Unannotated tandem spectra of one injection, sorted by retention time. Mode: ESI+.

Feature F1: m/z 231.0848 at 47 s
96.045 : 999 / 118.082 : 612 / 151.075 : 784 / 186.165 : 623 / 189.122 : 634 / 191.970 : 354 / 212.108 : 419 / 222.078 : 773

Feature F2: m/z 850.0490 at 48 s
236.960 : 33 / 241.952 : 35 / 359.949 : 111 / 360.091 : 33 / 381.294 : 45 / 411.946 : 73 / 523.401 : 35 / 543.966 : 48 / 544.971 : 42 / 579.229 : 36
635.959 : 43 / 675.986 : 158 / 807.998 : 999 / 809.001 : 165

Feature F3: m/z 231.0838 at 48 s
139.032 : 66 / 184.110 : 48 / 185.046 : 77 / 187.141 : 20 / 191.072 : 67 / 207.973 : 80 / 231.083 : 999

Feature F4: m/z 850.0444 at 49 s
221.948 : 68 / 227.926 : 65 / 229.926 : 47 / 318.958 : 57 / 319.930 : 50 / 431.913 : 48 / 431.952 : 57 / 523.963 : 53 / 676.002 : 73 / 759.034 : 54
808.000 : 999 / 809.008 : 215 / 810.013 : 51 / 850.052 : 278

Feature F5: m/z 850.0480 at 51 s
223.097 : 73 / 236.954 : 87 / 299.926 : 117 / 319.928 : 68 / 346.984 : 84 / 359.952 : 62 / 412.908 : 84 / 543.965 : 186 / 563.965 : 93 / 655.980 : 97
675.981 : 234 / 807.998 : 999 / 808.988 : 116 / 850.046 : 367

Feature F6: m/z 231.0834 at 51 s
111.075 : 134 / 186.115 : 98 / 187.141 : 152 / 212.009 : 95 / 213.076 : 103 / 213.114 : 149 / 215.092 : 103 / 229.164 : 185 / 231.083 : 999

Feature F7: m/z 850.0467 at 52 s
175.993 : 42 / 236.960 : 45 / 238.953 : 40 / 245.936 : 32 / 299.923 : 46 / 391.943 : 37 / 543.965 : 68 / 563.952 : 34 / 583.984 : 38 / 675.980 : 253
762.963 : 42 / 807.997 : 999 / 809.005 : 72 / 850.045 : 259

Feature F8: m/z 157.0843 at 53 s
111.967 : 28 / 125.005 : 112 / 128.070 : 168 / 157.082 : 999

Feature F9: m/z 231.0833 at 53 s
88.040 : 76 / 117.079 : 144 / 184.102 : 84 / 184.118 : 95 / 186.144 : 60 / 200.961 : 86 / 203.031 : 70 / 223.051 : 65 / 231.084 : 999

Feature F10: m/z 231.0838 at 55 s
86.095 : 122 / 97.993 : 86 / 117.074 : 121 / 125.123 : 61 / 132.100 : 93 / 135.102 : 124 / 140.065 : 75 / 171.099 : 79 / 173.080 : 78 / 188.118 : 49
208.979 : 31 / 213.079 : 84 / 229.148 : 50 / 231.080 : 999

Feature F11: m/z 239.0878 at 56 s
114.089 : 201 / 163.078 : 290 / 179.066 : 232 / 181.081 : 192 / 203.094 : 268 / 211.934 : 303 / 221.024 : 170 / 239.088 : 999

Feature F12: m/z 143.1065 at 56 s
84.963 : 218 / 107.087 : 201 / 108.091 : 201 / 125.091 : 157 / 125.990 : 96 / 131.971 : 154 / 143.104 : 999

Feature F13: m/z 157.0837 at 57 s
98.061 : 86 / 117.001 : 244 / 123.082 : 151 / 125.000 : 114 / 157.083 : 999

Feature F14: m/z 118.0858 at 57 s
95.015 : 318 / 100.891 : 53 / 118.084 : 999

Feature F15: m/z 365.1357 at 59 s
187.146 : 495 / 188.068 : 542 / 205.094 : 794 / 283.085 : 448 / 295.134 : 551 / 307.146 : 560 / 337.167 : 999 / 341.177 : 374 / 342.170 : 598 / 346.290 : 579
347.065 : 616 / 347.184 : 392 / 363.161 : 374 / 363.291 : 420

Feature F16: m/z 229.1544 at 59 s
84.068 : 120 / 116.071 : 272 / 118.090 : 320 / 154.131 : 258 / 183.107 : 454 / 192.183 : 207 / 204.970 : 243 / 210.198 : 102 / 213.076 : 185 / 229.158 : 999

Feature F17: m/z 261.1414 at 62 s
107.082 : 390 / 132.107 : 890 / 143.101 : 157 / 171.117 : 397 / 183.064 : 308 / 191.142 : 486 / 199.063 : 370 / 238.888 : 431 / 243.035 : 507 / 243.133 : 999
243.230 : 527 / 257.244 : 246

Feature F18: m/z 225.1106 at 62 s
95.086 : 205 / 143.108 : 221 / 185.077 : 211 / 204.007 : 74 / 207.057 : 128 / 208.139 : 109 / 209.107 : 263 / 225.112 : 999

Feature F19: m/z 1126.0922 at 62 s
159.092 : 31 / 188.070 : 666 / 190.076 : 41 / 205.098 : 999 / 206.100 : 168 / 212.100 : 52 / 347.151 : 53 / 349.985 : 38 / 397.981 : 34 / 790.012 : 37
922.007 : 317 / 923.010 : 63 / 924.013 : 43 / 943.994 : 48

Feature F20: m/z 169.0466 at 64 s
168.108 : 195 / 169.049 : 999 / 169.091 : 292 / 169.121 : 86

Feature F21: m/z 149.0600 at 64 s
101.057 : 246 / 113.061 : 226 / 149.058 : 999

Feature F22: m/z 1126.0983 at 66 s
117.074 : 36 / 170.063 : 31 / 188.070 : 534 / 205.097 : 999 / 206.099 : 123 / 207.100 : 32 / 294.105 : 38 / 311.147 : 34 / 391.961 : 32 / 530.982 : 30
922.015 : 274 / 923.009 : 93 / 925.023 : 30 / 943.972 : 41

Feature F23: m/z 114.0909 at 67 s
96.043 : 195 / 114.092 : 999

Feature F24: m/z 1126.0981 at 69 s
188.071 : 368 / 189.075 : 28 / 205.096 : 999 / 206.104 : 111 / 922.012 : 117 / 923.023 : 36

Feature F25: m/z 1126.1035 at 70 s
170.062 : 24 / 188.070 : 513 / 189.071 : 33 / 205.098 : 999 / 206.101 : 105 / 207.048 : 29 / 207.076 : 26 / 501.082 : 23 / 565.951 : 25 / 677.964 : 24
790.012 : 30 / 922.005 : 277 / 922.084 : 41 / 923.019 : 73

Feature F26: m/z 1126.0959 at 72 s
159.091 : 51 / 188.071 : 452 / 205.097 : 999 / 206.099 : 180 / 207.058 : 39 / 209.083 : 58 / 299.197 : 28 / 369.128 : 27 / 421.015 : 28 / 677.978 : 35
770.038 : 31 / 789.995 : 36 / 922.005 : 539 / 923.044 : 131

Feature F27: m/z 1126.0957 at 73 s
188.071 : 369 / 189.076 : 60 / 205.097 : 999 / 206.100 : 107 / 207.098 : 21 / 922.011 : 240 / 923.008 : 62

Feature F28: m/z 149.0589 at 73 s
148.020 : 184 / 149.058 : 999 / 149.097 : 217 / 149.336 : 43

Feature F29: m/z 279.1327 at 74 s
149.022 : 656 / 150.026 : 776 / 164.986 : 671 / 167.037 : 686 / 200.137 : 865 / 219.045 : 671 / 258.162 : 999 / 259.252 : 477 / 260.023 : 626 / 260.141 : 596
260.215 : 626 / 262.108 : 686 / 263.101 : 388 / 263.126 : 760

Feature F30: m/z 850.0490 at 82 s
236.959 : 60 / 248.920 : 54 / 319.934 : 96 / 431.950 : 81 / 451.958 : 109 / 563.959 : 107 / 582.913 : 54 / 583.975 : 123 / 675.981 : 275 / 695.992 : 70
808.002 : 999 / 809.007 : 210 / 809.998 : 83 / 850.054 : 737

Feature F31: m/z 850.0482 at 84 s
195.965 : 37 / 227.926 : 42 / 248.913 : 83 / 281.038 : 37 / 299.931 : 36 / 339.955 : 44 / 359.945 : 36 / 411.934 : 52 / 428.807 : 53 / 655.983 : 36
675.972 : 130 / 808.000 : 999 / 809.000 : 189 / 850.050 : 450

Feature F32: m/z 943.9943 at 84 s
155.928 : 43 / 201.061 : 46 / 259.053 : 101 / 289.058 : 53 / 435.003 : 29 / 501.155 : 33 / 554.877 : 48 / 565.953 : 32 / 634.137 : 31 / 733.181 : 37
782.254 : 51 / 805.246 : 40 / 861.146 : 36 / 943.991 : 999

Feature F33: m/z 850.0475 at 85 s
360.976 : 61 / 431.953 : 59 / 449.973 : 50 / 451.945 : 61 / 523.953 : 59 / 543.965 : 50 / 563.959 : 93 / 655.985 : 70 / 675.985 : 161 / 676.985 : 56
808.001 : 999 / 808.990 : 102 / 809.036 : 90 / 850.051 : 485

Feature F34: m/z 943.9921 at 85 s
227.110 : 108 / 254.048 : 42 / 382.863 : 70 / 433.968 : 58 / 480.052 : 59 / 517.004 : 72 / 576.778 : 55 / 587.142 : 66 / 592.149 : 59 / 608.928 : 55
784.117 : 86 / 817.807 : 103 / 850.076 : 161 / 943.992 : 999

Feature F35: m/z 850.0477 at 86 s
228.908 : 63 / 238.957 : 55 / 245.930 : 53 / 299.928 : 74 / 370.916 : 60 / 409.927 : 56 / 449.954 : 104 / 451.942 : 61 / 543.967 : 57 / 656.005 : 96
675.974 : 317 / 808.002 : 999 / 809.012 : 144 / 850.040 : 264

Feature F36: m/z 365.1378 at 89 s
128.074 : 525 / 167.072 : 999 / 183.103 : 483 / 188.069 : 483 / 207.106 : 432 / 211.095 : 652 / 245.004 : 423 / 281.133 : 457 / 303.084 : 466 / 324.036 : 423
335.065 : 415 / 349.131 : 440 / 362.220 : 474 / 363.311 : 432

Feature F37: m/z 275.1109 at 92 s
118.084 : 92 / 203.017 : 105 / 217.102 : 102 / 227.979 : 75 / 233.072 : 94 / 235.093 : 84 / 243.239 : 105 / 273.200 : 66 / 275.108 : 999

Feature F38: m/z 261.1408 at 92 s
89.061 : 582 / 107.078 : 619 / 132.105 : 721 / 167.106 : 607 / 170.112 : 961 / 201.125 : 999 / 214.107 : 771 / 215.142 : 759 / 227.086 : 569 / 227.134 : 746
242.146 : 796 / 244.045 : 632 / 244.115 : 594 / 244.152 : 543

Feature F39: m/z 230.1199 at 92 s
84.050 : 383 / 116.068 : 999 / 117.076 : 323 / 118.083 : 642 / 167.071 : 536 / 183.113 : 876 / 184.115 : 404 / 187.961 : 204 / 211.102 : 208 / 211.213 : 374
213.031 : 289 / 227.088 : 183 / 228.091 : 251 / 230.122 : 710

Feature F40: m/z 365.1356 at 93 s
133.083 : 231 / 186.170 : 123 / 205.090 : 139 / 207.200 : 130 / 223.115 : 191 / 233.120 : 160 / 235.088 : 176 / 249.154 : 123 / 251.133 : 151 / 251.156 : 145
319.161 : 185 / 327.133 : 182 / 342.176 : 287 / 365.140 : 999

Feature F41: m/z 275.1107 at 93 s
179.106 : 151 / 185.053 : 139 / 213.014 : 36 / 214.087 : 119 / 217.099 : 121 / 221.046 : 85 / 223.127 : 61 / 233.981 : 65 / 273.113 : 91 / 275.114 : 999

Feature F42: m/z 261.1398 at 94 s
109.100 : 363 / 132.101 : 999 / 144.111 : 497 / 158.117 : 240 / 159.089 : 363 / 168.100 : 229 / 169.085 : 324 / 186.987 : 273 / 198.112 : 296 / 232.128 : 257
234.914 : 296 / 243.049 : 257 / 244.116 : 240 / 245.102 : 246

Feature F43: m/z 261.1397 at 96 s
132.103 : 999 / 139.013 : 313 / 151.031 : 325 / 198.112 : 613 / 199.063 : 313 / 201.076 : 313 / 215.063 : 355 / 216.090 : 466 / 221.142 : 423 / 222.183 : 251
225.150 : 374 / 227.092 : 423 / 238.044 : 460 / 244.121 : 515

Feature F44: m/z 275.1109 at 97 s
86.118 : 20 / 126.053 : 74 / 133.096 : 75 / 149.098 : 97 / 203.097 : 78 / 213.084 : 50 / 216.023 : 31 / 217.103 : 55 / 235.094 : 98 / 255.126 : 81
258.244 : 50 / 275.111 : 999

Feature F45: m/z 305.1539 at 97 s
97.062 : 70 / 137.061 : 316 / 219.017 : 189 / 238.228 : 132 / 263.029 : 208 / 273.102 : 95 / 303.089 : 203 / 305.157 : 999

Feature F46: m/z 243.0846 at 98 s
103.076 : 390 / 127.073 : 195 / 137.058 : 263 / 162.097 : 331 / 165.088 : 283 / 184.099 : 141 / 209.113 : 224 / 243.084 : 999

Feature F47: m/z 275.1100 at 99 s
133.103 : 52 / 162.044 : 41 / 166.091 : 56 / 182.993 : 55 / 186.145 : 50 / 229.068 : 45 / 232.146 : 45 / 235.091 : 40 / 239.163 : 54 / 257.247 : 56
258.784 : 41 / 259.124 : 44 / 273.127 : 41 / 275.111 : 999

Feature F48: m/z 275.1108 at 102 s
162.039 : 94 / 191.006 : 57 / 197.100 : 83 / 225.055 : 42 / 230.002 : 78 / 239.124 : 54 / 240.136 : 62 / 247.084 : 64 / 253.076 : 77 / 269.037 : 58
275.108 : 999

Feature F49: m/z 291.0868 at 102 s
123.042 : 217 / 139.043 : 999 / 140.043 : 269 / 160.061 : 257 / 161.059 : 312 / 165.055 : 458 / 169.059 : 284 / 179.010 : 265 / 184.994 : 280 / 207.068 : 348
227.086 : 241 / 231.068 : 213 / 246.924 : 225 / 289.121 : 383

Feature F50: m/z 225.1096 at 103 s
85.106 : 170 / 98.969 : 134 / 159.965 : 39 / 166.041 : 183 / 170.097 : 183 / 193.932 : 76 / 207.108 : 84 / 209.079 : 88 / 209.184 : 117 / 225.106 : 999

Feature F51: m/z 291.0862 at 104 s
110.059 : 193 / 123.047 : 579 / 139.038 : 999 / 140.045 : 195 / 147.073 : 157 / 165.056 : 232 / 171.012 : 164 / 176.054 : 150 / 179.031 : 142 / 179.067 : 179
202.081 : 140 / 208.066 : 138 / 244.156 : 138 / 274.120 : 203

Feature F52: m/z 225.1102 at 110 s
95.089 : 187 / 109.100 : 269 / 141.060 : 117 / 159.968 : 88 / 189.092 : 94 / 207.067 : 64 / 207.137 : 82 / 222.044 : 164 / 225.106 : 999

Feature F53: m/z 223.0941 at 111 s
109.059 : 72 / 164.033 : 137 / 176.073 : 137 / 205.075 : 94 / 205.201 : 104 / 206.110 : 86 / 223.096 : 999

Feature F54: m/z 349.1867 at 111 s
98.096 : 153 / 99.986 : 123 / 109.067 : 136 / 114.099 : 115 / 151.099 : 136 / 185.081 : 711 / 191.993 : 146 / 225.016 : 127 / 243.070 : 98 / 293.138 : 77
312.123 : 109 / 315.193 : 123 / 343.098 : 109 / 349.183 : 999

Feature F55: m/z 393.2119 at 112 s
114.133 : 85 / 193.089 : 120 / 216.115 : 104 / 225.114 : 76 / 249.149 : 111 / 258.118 : 89 / 281.117 : 80 / 303.179 : 92 / 311.197 : 89 / 311.253 : 83
327.164 : 78 / 345.141 : 109 / 347.201 : 110 / 393.207 : 999

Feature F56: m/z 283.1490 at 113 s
110.104 : 574 / 115.077 : 765 / 123.111 : 585 / 177.128 : 606 / 181.092 : 893 / 223.095 : 776 / 225.227 : 670 / 241.116 : 808 / 243.232 : 989 / 245.229 : 755
247.250 : 563 / 261.241 : 585 / 265.137 : 712 / 265.256 : 999

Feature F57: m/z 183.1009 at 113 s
97.063 : 209 / 97.967 : 568 / 98.005 : 203 / 99.041 : 272 / 113.958 : 192 / 123.079 : 657 / 125.058 : 229 / 127.075 : 186 / 141.957 : 378 / 149.094 : 222
153.052 : 206 / 159.967 : 683 / 165.096 : 999 / 166.086 : 203

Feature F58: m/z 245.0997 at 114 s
86.023 : 153 / 169.150 : 35 / 191.139 : 49 / 191.195 : 87 / 209.117 : 153 / 211.130 : 362 / 217.151 : 209 / 227.130 : 162 / 228.130 : 139 / 240.137 : 136
245.099 : 999

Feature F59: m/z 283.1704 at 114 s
123.119 : 336 / 133.082 : 485 / 167.142 : 581 / 177.104 : 312 / 195.128 : 423 / 215.084 : 269 / 224.093 : 322 / 225.110 : 620 / 225.220 : 350 / 243.233 : 682
259.119 : 327 / 261.240 : 999 / 265.251 : 576 / 281.127 : 475

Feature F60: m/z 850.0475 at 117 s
227.929 : 75 / 236.952 : 45 / 245.937 : 47 / 299.928 : 74 / 311.060 : 60 / 317.931 : 45 / 431.932 : 73 / 451.956 : 72 / 543.961 : 114 / 675.977 : 153
676.975 : 49 / 807.994 : 999 / 809.010 : 175 / 850.037 : 522

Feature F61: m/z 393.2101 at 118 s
163.071 : 82 / 165.054 : 141 / 181.092 : 80 / 188.113 : 84 / 218.044 : 91 / 223.092 : 78 / 225.102 : 88 / 233.069 : 80 / 241.009 : 122 / 285.115 : 99
303.081 : 119 / 327.037 : 82 / 370.200 : 105 / 393.208 : 999

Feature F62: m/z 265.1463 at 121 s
120.085 : 397 / 157.124 : 106 / 158.074 : 124 / 173.997 : 108 / 186.107 : 124 / 196.083 : 152 / 247.092 : 108 / 247.132 : 443 / 248.150 : 131 / 249.106 : 88
250.099 : 108 / 262.010 : 136 / 265.147 : 999

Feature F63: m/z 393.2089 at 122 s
102.058 : 47 / 149.023 : 146 / 230.103 : 42 / 291.082 : 39 / 310.843 : 42 / 312.090 : 43 / 325.212 : 45 / 329.179 : 48 / 340.239 : 58 / 348.204 : 37
370.196 : 44 / 377.172 : 48 / 391.291 : 39 / 393.210 : 999

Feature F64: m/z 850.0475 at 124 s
291.089 : 44 / 299.922 : 58 / 319.932 : 110 / 359.946 : 42 / 431.936 : 45 / 451.975 : 40 / 452.926 : 45 / 471.953 : 51 / 562.120 : 42 / 563.962 : 44
675.990 : 160 / 808.001 : 999 / 809.003 : 137 / 850.041 : 438

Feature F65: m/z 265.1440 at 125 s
123.041 : 87 / 131.084 : 77 / 139.045 : 99 / 166.086 : 77 / 173.099 : 136 / 175.110 : 96 / 187.119 : 120 / 202.128 : 81 / 211.108 : 108 / 215.018 : 78
219.059 : 77 / 247.133 : 175 / 248.097 : 74 / 265.146 : 999

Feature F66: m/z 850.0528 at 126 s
221.942 : 63 / 323.228 : 42 / 360.943 : 60 / 501.151 : 47 / 543.963 : 73 / 563.961 : 51 / 577.128 : 42 / 602.148 : 56 / 675.980 : 96 / 678.003 : 50
808.003 : 999 / 809.010 : 263 / 810.015 : 57 / 850.048 : 411

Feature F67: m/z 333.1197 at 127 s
102.057 : 105 / 137.065 : 247 / 143.105 : 129 / 149.060 : 356 / 156.063 : 137 / 157.092 : 151 / 167.069 : 999 / 174.146 : 112 / 188.076 : 332 / 280.154 : 145
303.119 : 244 / 316.128 : 115 / 331.174 : 115 / 333.115 : 529

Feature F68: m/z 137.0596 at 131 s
122.033 : 184 / 137.060 : 999

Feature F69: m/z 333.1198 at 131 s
130.052 : 92 / 137.059 : 302 / 149.061 : 564 / 159.088 : 85 / 167.070 : 999 / 168.079 : 80 / 175.071 : 70 / 188.076 : 157 / 233.060 : 86 / 304.130 : 85
315.119 : 98 / 317.169 : 79 / 331.142 : 118 / 331.211 : 200

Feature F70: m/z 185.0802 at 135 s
116.974 : 112 / 125.057 : 128 / 153.056 : 669 / 154.058 : 240 / 156.031 : 120 / 167.107 : 291 / 170.054 : 286 / 185.078 : 999

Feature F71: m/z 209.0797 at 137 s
109.102 : 98 / 136.046 : 72 / 163.036 : 121 / 163.105 : 77 / 166.063 : 87 / 169.130 : 102 / 178.066 : 105 / 179.028 : 90 / 179.063 : 120 / 190.118 : 188
191.162 : 106 / 194.055 : 239 / 209.076 : 999

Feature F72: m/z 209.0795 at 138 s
95.090 : 115 / 109.096 : 64 / 139.049 : 77 / 152.075 : 115 / 153.036 : 81 / 165.097 : 150 / 174.136 : 45 / 178.061 : 81 / 178.105 : 50 / 180.101 : 91
191.101 : 70 / 191.146 : 74 / 191.173 : 36 / 209.077 : 999

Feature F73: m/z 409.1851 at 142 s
107.049 : 86 / 178.992 : 81 / 179.092 : 67 / 185.041 : 84 / 189.078 : 59 / 243.131 : 71 / 251.096 : 61 / 321.195 : 83 / 339.223 : 65 / 344.211 : 61
347.162 : 75 / 349.186 : 198 / 407.185 : 999 / 409.181 : 895

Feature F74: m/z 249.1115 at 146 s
133.049 : 55 / 159.083 : 72 / 161.022 : 68 / 161.056 : 61 / 169.066 : 55 / 173.049 : 59 / 179.071 : 90 / 182.067 : 47 / 187.066 : 56 / 189.087 : 83
231.024 : 59 / 231.132 : 66 / 233.141 : 65 / 249.110 : 999

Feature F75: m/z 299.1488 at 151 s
97.106 : 255 / 107.085 : 255 / 147.045 : 234 / 149.064 : 289 / 161.108 : 265 / 173.095 : 686 / 191.107 : 588 / 203.066 : 421 / 204.068 : 357 / 212.074 : 238
235.148 : 255 / 239.093 : 411 / 245.116 : 999 / 297.169 : 785

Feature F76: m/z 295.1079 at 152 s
97.032 : 178 / 115.039 : 588 / 133.049 : 999 / 141.090 : 212 / 145.054 : 404 / 157.048 : 166 / 169.048 : 325 / 173.066 : 193 / 175.096 : 176 / 179.108 : 193
219.213 : 173 / 229.069 : 260 / 275.136 : 173 / 293.092 : 260

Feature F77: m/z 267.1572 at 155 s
159.079 : 42 / 175.073 : 33 / 176.144 : 26 / 187.080 : 32 / 189.058 : 30 / 204.077 : 44 / 206.092 : 24 / 212.064 : 24 / 231.099 : 23 / 231.140 : 47
237.111 : 58 / 249.113 : 999 / 250.116 : 145 / 267.155 : 715

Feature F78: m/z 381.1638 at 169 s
101.024 : 72 / 233.116 : 125 / 234.116 : 102 / 237.116 : 91 / 241.125 : 75 / 249.115 : 168 / 303.133 : 85 / 325.201 : 91 / 333.139 : 92 / 345.151 : 146
363.150 : 290 / 365.172 : 97 / 379.177 : 100 / 381.168 : 999

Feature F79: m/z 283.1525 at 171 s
99.084 : 581 / 123.042 : 988 / 133.088 : 877 / 170.090 : 476 / 176.036 : 389 / 177.144 : 453 / 178.113 : 407 / 181.051 : 657 / 195.101 : 784 / 225.109 : 465
237.009 : 442 / 264.121 : 413 / 265.139 : 999 / 265.244 : 407

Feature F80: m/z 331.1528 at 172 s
149.062 : 273 / 151.075 : 394 / 167.069 : 173 / 178.076 : 262 / 189.089 : 262 / 213.078 : 170 / 221.066 : 175 / 238.088 : 199 / 249.088 : 186 / 253.084 : 246
285.116 : 177 / 286.117 : 206 / 287.128 : 999 / 313.147 : 177

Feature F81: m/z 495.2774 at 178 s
151.037 : 14 / 163.069 : 18 / 171.102 : 14 / 185.085 : 20 / 205.080 : 14 / 207.096 : 17 / 219.101 : 23 / 251.120 : 15 / 264.074 : 13 / 267.156 : 103
422.260 : 13 / 425.164 : 15 / 492.328 : 13 / 495.276 : 999

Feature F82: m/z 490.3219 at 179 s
89.061 : 181 / 103.076 : 162 / 133.090 : 162 / 147.102 : 185 / 163.080 : 205 / 177.109 : 164 / 219.100 : 248 / 235.099 : 181 / 261.136 : 150 / 267.157 : 161
364.179 : 147 / 473.300 : 336 / 474.306 : 144 / 490.317 : 999

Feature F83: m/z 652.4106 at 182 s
103.037 : 270 / 133.084 : 523 / 177.112 : 258 / 235.104 : 219 / 239.154 : 286 / 284.184 : 229 / 295.161 : 216 / 309.164 : 330 / 311.128 : 234 / 351.180 : 320
365.206 : 315 / 635.367 : 268 / 649.367 : 245 / 652.419 : 999

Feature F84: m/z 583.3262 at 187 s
167.064 : 11 / 168.077 : 8 / 181.048 : 9 / 181.098 : 7 / 281.089 : 8 / 283.155 : 7 / 307.154 : 10 / 309.160 : 14 / 393.203 : 11 / 395.204 : 217
396.210 : 24 / 397.212 : 9 / 580.380 : 19 / 583.330 : 999

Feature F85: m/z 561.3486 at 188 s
103.074 : 654 / 133.088 : 181 / 135.089 : 166 / 177.110 : 505 / 191.120 : 214 / 221.136 : 244 / 265.163 : 225 / 275.134 : 337 / 293.140 : 453 / 424.488 : 171
431.165 : 181 / 445.180 : 999 / 517.305 : 181 / 561.344 : 444

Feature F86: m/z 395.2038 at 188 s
87.046 : 116 / 167.068 : 227 / 168.078 : 137 / 177.115 : 128 / 184.075 : 115 / 186.121 : 130 / 229.054 : 155 / 235.172 : 102 / 240.163 : 115 / 279.202 : 106
339.201 : 111 / 393.187 : 137 / 393.235 : 168 / 395.203 : 999

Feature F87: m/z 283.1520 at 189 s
99.043 : 124 / 103.078 : 79 / 107.055 : 87 / 119.087 : 87 / 133.065 : 62 / 140.050 : 91 / 143.087 : 60 / 165.092 : 66 / 181.119 : 68 / 183.102 : 211
205.164 : 61 / 245.146 : 65 / 264.167 : 101 / 283.149 : 999

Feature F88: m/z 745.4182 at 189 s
95.054 : 65 / 157.105 : 75 / 181.052 : 59 / 221.158 : 59 / 239.067 : 52 / 247.137 : 52 / 251.090 : 77 / 339.183 : 54 / 375.227 : 66 / 405.211 : 56
480.293 : 53 / 657.356 : 55 / 742.484 : 66 / 745.419 : 999

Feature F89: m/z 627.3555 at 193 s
95.047 : 158 / 165.054 : 154 / 181.052 : 350 / 225.114 : 110 / 232.067 : 123 / 241.148 : 131 / 298.156 : 107 / 317.029 : 134 / 319.120 : 130 / 354.173 : 136
435.085 : 130 / 445.181 : 120 / 446.191 : 145 / 627.354 : 999

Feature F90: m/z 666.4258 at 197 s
133.061 : 117 / 140.069 : 144 / 147.102 : 153 / 169.102 : 159 / 181.044 : 222 / 183.029 : 116 / 233.080 : 234 / 249.168 : 120 / 305.179 : 158 / 339.205 : 113
353.235 : 113 / 649.404 : 159 / 664.281 : 119 / 666.427 : 999

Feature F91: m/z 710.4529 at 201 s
133.089 : 210 / 151.037 : 250 / 233.098 : 210 / 251.127 : 302 / 351.177 : 195 / 353.084 : 203 / 365.148 : 272 / 365.195 : 240 / 367.206 : 999 / 368.212 : 359
381.216 : 228 / 409.221 : 272 / 419.174 : 193 / 710.450 : 561

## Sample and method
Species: Homo sapiens
Instrument: maXis
Preparation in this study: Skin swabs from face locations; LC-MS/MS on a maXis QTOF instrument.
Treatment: Colgate facial cleanser
Material: facial skin swab
Time: day 1, 8 hours after first use
Project: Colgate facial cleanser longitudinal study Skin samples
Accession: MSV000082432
